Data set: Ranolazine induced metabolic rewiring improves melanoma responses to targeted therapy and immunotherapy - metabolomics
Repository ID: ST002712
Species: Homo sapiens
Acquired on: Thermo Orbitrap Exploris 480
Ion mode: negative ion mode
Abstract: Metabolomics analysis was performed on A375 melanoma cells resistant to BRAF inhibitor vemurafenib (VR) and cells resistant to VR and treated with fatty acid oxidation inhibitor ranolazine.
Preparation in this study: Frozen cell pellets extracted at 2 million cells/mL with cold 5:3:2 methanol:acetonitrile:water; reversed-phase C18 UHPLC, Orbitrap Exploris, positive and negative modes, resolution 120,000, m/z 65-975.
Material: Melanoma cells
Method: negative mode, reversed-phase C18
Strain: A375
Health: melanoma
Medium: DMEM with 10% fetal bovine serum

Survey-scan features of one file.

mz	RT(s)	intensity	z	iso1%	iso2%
447.224	119	9.0e4	-	-	-
256.192	119	7.9e4	-	-	-
147.947	119	6.5e4	-	-	-
421.226	119	5.3e5	-	-	-
407.187	119	5.3e5	1	18	-
389.182	119	3.0e5	1	33	-
415.197	119	3.0e5	1	32	-
169.087	119	2.4e5	-	-	-
433.208	119	2.2e5	-	-	-
284.268	119	2.1e5	-	-	-
337.184	119	2.0e5	-	-	-
383.143	119	1.5e5	-	-	-
482.756	119	1.2e5	-	-	-
375.257	119	1.2e5	-	-	-
371.084	119	1.0e5	-	-	-
459.224	119	9.9e4	-	-	-
374.190	119	9.5e4	-	-	-
424.273	119	9.3e4	-	-	-
238.102	119	9.0e4	-	-	-
461.239	119	8.9e4	-	-	-
389.237	119	8.2e4	-	-	-
737.517	119	7.9e4	-	-	-
171.048	119	7.5e4	-	-	-
269.249	119	7.2e4	-	-	-
100.934	119	5.9e4	-	-	-
300.117	119	5.0e4	-	-	-
255.160	119	2.1e5	-	-	-
323.190	119	2.1e5	-	-	-
419.192	119	2.0e5	-	-	-
747.566	119	1.6e5	1	59	-
403.252	119	1.5e5	-	-	-
375.276	119	1.3e5	-	-	-
419.284	119	1.3e5	-	-	-
199.170	119	1.2e5	-	-	-
473.239	119	1.0e5	-	-	-
359.208	119	1.0e5	-	-	-
441.253	120	4.3e5	-	-	-
329.197	120	4.2e5	-	-	-
419.135	120	3.4e5	-	-	-
306.202	120	2.6e5	-	-	-
373.129	120	1.6e5	-	-	-
332.174	120	1.6e5	-	-	-
759.566	120	1.5e5	1	54	-
227.202	120	1.5e5	-	-	-
792.555	120	1.2e5	-	-	-
782.496	120	1.1e5	-	-	-
745.550	120	1.1e5	-	-	-
404.292	120	1.1e5	-	-	-
413.218	120	9.7e4	-	-	-
132.868	120	8.5e4	-	-	-
373.242	120	8.0e4	-	-	-
357.228	120	7.6e4	-	-	-
197.082	120	7.0e4	-	-	-
433.151	120	5.1e5	1	33	-
177.092	120	4.1e5	-	-	-
519.391	120	3.1e5	1	25	-
482.254	120	2.5e5	-	-	-
365.265	120	2.3e5	-	-	-
377.290	120	2.2e5	-	-	-
201.150	120	2.1e5	-	-	-
811.532	120	1.9e5	-	-	-
736.513	120	1.8e5	-	-	-
808.513	120	1.8e5	1	59	-
839.564	120	1.8e5	-	-	-
306.197	120	1.4e5	-	-	-
211.127	120	1.4e5	-	-	-
345.192	120	1.3e5	-	-	-
329.234	120	1.3e5	-	-	-
815.564	120	1.2e5	-	-	-
227.165	120	1.0e5	-	-	-
655.385	120	8.5e4	-	-	-
722.497	120	5.8e4	-	-	-
215.165	120	7.0e5	-	-	-
509.288	120	4.9e5	-	-	-
299.186	120	4.8e5	-	-	-
388.253	120	4.4e5	-	-	-
375.166	120	4.3e5	-	-	-
134.895	120	4.2e5	-	-	-
790.554	120	2.0e5	-	-	-
311.117	120	1.8e5	-	-	-
758.498	120	1.7e5	-	-	-
864.576	120	1.1e5	-	-	-
534.409	120	1.0e5	-	-	-
421.263	120	9.7e4	-	-	-
392.309	120	9.2e4	-	-	-
421.299	120	8.7e4	-	-	-
467.232	120	7.3e4	-	-	-
200.137	120	7.1e4	-	-	-
415.234	121	7.0e5	-	-	-
557.276	121	5.5e5	-	-	-
104.288	121	6.7e5	-	-	-
104.540	121	6.1e5	-	-	-
764.524	121	5.4e5	-	-	-
101.024	121	4.9e5	-	-	-
277.145	121	4.6e5	-	-	-
790.539	121	4.3e5	-	-	-
295.086	121	3.9e5	-	-	-
738.508	121	3.7e5	-	-	-
515.265	121	3.4e5	-	-	-
929.973	121	2.6e5	-	-	-
812.545	121	4.7e5	-	-	-
751.405	121	4.3e5	-	-	-
145.051	121	3.3e5	-	-	-
327.266	121	2.9e5	-	-	-
173.046	121	2.3e5	-	-	-
733.550	121	2.3e5	-	-	-
716.524	121	6.9e5	1	34	-
353.216	121	6.5e5	-	-	-
128.010	121	5.2e5	-	-	-
762.508	121	3.1e5	-	-	-
740.524	121	3.1e5	-	-	-
814.561	122	5.0e5	-	-	-
714.508	122	4.2e5	-	-	-
269.176	122	2.4e5	-	-	-
351.221	122	4.8e5	-	-	-
445.239	122	4.8e5	-	-	-
366.222	122	4.5e5	-	-	-
114.934	122	4.1e5	-	-	-
227.402	122	6.6e5	-	-	-
425.258	122	5.6e5	-	-	-
790.553	122	4.5e5	-	-	-
471.264	122	3.9e5	-	-	-
270.207	122	3.4e5	-	-	-
469.283	122	3.1e5	-	-	-
489.176	123	3.3e5	-	-	-
357.264	123	1.6e5	-	-	-
345.228	123	1.3e5	-	-	-
489.278	123	5.3e5	1	36	-
395.247	123	2.7e5	-	-	-
475.161	123	2.5e5	-	-	-
359.171	123	1.8e5	-	-	-
146.966	123	1.7e5	-	-	-
513.310	123	1.6e5	-	-	-
213.186	123	1.1e5	-	-	-
806.498	123	9.7e4	-	-	-
99.045	123	9.2e4	-	-	-
241.145	123	9.1e4	-	-	-
838.560	123	6.7e5	-	-	-
482.255	123	3.2e5	2	73	-
285.171	123	2.7e5	-	-	-
345.192	123	1.3e5	-	-	-
401.218	123	1.3e5	-	-	-
411.234	123	1.1e5	-	-	-
373.187	123	1.1e5	-	-	-
473.239	123	9.9e4	-	-	-
166.051	123	9.0e4	-	-	-
890.592	123	9.0e4	-	-	-
774.528	123	6.3e5	-	-	-
401.302	123	4.7e5	1	22	-
289.054	123	4.2e5	-	-	-
554.346	123	3.2e5	-	-	-
325.202	123	1.4e5	-	-	-
772.513	123	1.2e5	-	-	-
387.287	123	1.0e5	-	-	-
641.091	123	9.4e4	-	-	-
351.072	123	9.3e4	-	-	-
313.165	123	8.2e4	-	-	-
672.498	123	7.5e4	-	-	-
722.497	123	5.3e4	-	-	-
215.051	124	6.2e5	1	18	-
74.025	124	1.4e5	-	-	-
840.568	124	1.4e5	-	-	-
415.197	124	1.1e5	-	-	-
365.236	124	1.1e5	-	-	-
445.296	124	1.1e5	-	-	-
387.203	124	1.0e5	-	-	-
99.020	124	1.0e5	-	-	-
86.025	124	9.8e4	-	-	-
403.197	124	9.4e4	-	-	-
745.550	124	8.2e4	-	-	-
229.181	124	4.6e5	-	-	-
421.148	124	3.4e5	-	-	-
736.513	124	3.0e5	-	-	-
311.117	124	2.8e5	-	-	-
415.140	124	2.6e5	-	-	-
809.516	124	1.9e5	-	-	-
291.160	124	1.9e5	-	-	-
571.313	124	1.8e5	-	-	-
365.088	124	1.7e5	-	-	-
87.617	124	1.7e5	-	-	-
782.496	124	1.7e5	1	57	-
759.566	124	1.6e5	1	46	-
824.544	124	1.3e5	-	-	-
359.208	124	1.1e5	-	-	-
483.260	124	1.0e5	-	-	-
445.138	124	9.9e4	-	-	-
93.001	124	8.8e4	-	-	-
820.513	124	8.7e4	-	-	-
195.139	124	8.5e4	-	-	-
317.161	124	8.5e4	-	-	-
427.234	124	6.1e4	-	-	-
395.239	124	6.1e4	-	-	-
375.239	124	2.1e5	-	-	-
284.268	124	2.1e5	-	-	-
127.040	124	1.3e5	-	-	-
297.244	124	1.3e5	-	-	-
413.218	124	1.2e5	-	-	-
449.249	124	9.4e4	-	-	-
842.591	124	8.6e4	-	-	-
384.174	124	8.6e4	-	-	-
